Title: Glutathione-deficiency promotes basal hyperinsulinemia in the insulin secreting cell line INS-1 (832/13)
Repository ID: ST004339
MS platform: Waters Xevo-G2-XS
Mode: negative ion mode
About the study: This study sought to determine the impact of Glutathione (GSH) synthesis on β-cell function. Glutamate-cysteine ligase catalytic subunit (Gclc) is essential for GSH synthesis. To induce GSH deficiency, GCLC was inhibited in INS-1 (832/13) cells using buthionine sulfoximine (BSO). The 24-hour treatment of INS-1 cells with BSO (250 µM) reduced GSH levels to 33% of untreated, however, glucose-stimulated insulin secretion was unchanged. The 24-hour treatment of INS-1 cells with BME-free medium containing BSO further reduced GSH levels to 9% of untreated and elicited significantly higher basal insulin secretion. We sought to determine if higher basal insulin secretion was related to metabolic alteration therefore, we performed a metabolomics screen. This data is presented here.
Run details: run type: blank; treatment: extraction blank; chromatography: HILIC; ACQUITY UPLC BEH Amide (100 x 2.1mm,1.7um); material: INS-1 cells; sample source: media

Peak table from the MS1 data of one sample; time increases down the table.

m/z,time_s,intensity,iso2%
208.975,30,5.8e3,-
464.033,30,5.7e3,-
494.227,30,5.1e3,-
287.007,30,4.3e3,-
465.029,30,3.7e3,-
402.134,30,4.6e4,-
274.126,30,3.5e4,-
573.332,30,2.8e4,-
489.276,30,2.8e4,-
314.079,30,2.5e4,-
205.159,30,2.0e4,-
449.293,30,2.0e4,-
513.320,30,1.4e4,-
254.905,30,1.4e4,-
357.014,30,1.4e4,-
315.076,30,1.4e4,-
691.399,30,1.3e4,-
392.041,30,1.3e4,-
569.243,30,1.0e4,-
693.387,30,8.7e3,-
660.315,30,7.2e3,-
492.218,30,4.3e3,-
433.013,30,4.0e3,-
92.963,30,3.7e3,-
365.022,31,4.9e4,-
207.138,31,4.8e4,-
727.443,31,2.8e4,13
152.983,31,2.5e4,-
167.143,31,2.4e4,-
475.261,31,1.7e4,-
91.021,31,1.2e4,-
282.994,31,1.0e4,-
725.427,31,9.1e3,-
197.153,31,8.5e3,-
306.170,31,7.9e3,-
701.431,31,7.7e3,-
368.127,31,5.7e3,-
399.220,31,5.1e3,-
463.227,31,4.9e3,-
445.204,31,4.0e3,-
